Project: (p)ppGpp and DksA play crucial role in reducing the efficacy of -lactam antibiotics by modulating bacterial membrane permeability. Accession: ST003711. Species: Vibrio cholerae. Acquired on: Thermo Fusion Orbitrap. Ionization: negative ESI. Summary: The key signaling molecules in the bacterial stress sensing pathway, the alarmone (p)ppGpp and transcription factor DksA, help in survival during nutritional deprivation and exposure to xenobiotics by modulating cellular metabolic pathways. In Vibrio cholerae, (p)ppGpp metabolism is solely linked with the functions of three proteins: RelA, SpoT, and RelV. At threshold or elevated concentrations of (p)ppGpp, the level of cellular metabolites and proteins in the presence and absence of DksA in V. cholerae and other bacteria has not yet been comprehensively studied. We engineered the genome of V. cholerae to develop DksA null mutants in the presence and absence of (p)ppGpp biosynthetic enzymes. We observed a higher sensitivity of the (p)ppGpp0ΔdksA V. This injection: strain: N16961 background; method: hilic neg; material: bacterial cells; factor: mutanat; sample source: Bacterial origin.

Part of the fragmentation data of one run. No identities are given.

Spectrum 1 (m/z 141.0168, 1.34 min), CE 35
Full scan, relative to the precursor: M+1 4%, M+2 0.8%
59.0135; 1.000
78.9183; 0.023

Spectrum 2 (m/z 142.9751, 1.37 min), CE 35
59.0135; 1.000
80.9165; 0.045

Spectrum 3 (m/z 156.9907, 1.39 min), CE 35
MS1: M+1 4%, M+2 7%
59.0135; 1.000

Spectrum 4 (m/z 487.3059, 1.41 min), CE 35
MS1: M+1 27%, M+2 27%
487.3049; 1.000
147.0654; 0.060
309.7802; 0.028
78.9586; 0.026
162.0482; 0.023
276.8052; 0.023
470.0873; 0.022
223.1228; 0.021
69.0049; 0.019
120.8592; 0.019

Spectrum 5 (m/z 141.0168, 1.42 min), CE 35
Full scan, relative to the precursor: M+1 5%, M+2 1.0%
59.0135; 1.000
78.9185; 0.032

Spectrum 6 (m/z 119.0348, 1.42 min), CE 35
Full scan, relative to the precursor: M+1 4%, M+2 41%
59.0135; 1.000

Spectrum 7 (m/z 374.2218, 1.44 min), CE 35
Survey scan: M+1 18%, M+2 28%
232.1084; 1.000
374.2229; 0.975
290.1869; 0.636
59.0134; 0.454
289.1790; 0.403
152.0288; 0.360
249.2937; 0.293
108.9017; 0.290
94.8631; 0.288
229.2297; 0.275
80.0430; 0.266
88.8692; 0.264
278.1647; 0.260

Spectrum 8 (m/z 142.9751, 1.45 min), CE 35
59.0135; 1.000
80.9164; 0.055

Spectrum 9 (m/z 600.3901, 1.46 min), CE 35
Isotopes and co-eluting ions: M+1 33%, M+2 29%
600.3894; 1.000
98.9901; 0.061
92.9273; 0.059
111.8558; 0.056
109.0171; 0.052

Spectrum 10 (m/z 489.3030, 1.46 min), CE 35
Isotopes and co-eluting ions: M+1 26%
489.3025; 1.000
108.9016; 0.193
92.9275; 0.129
336.7635; 0.099
222.1933; 0.095
86.9119; 0.076

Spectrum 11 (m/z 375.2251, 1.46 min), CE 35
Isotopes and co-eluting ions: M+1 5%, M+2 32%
78.9183; 1.000
108.9015; 0.957
59.0134; 0.768
92.9275; 0.730
280.0308; 0.612
375.2242; 0.606
65.0909; 0.528
330.2241; 0.527
146.9842; 0.501

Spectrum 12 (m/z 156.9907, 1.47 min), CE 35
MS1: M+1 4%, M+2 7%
59.0135; 1.000
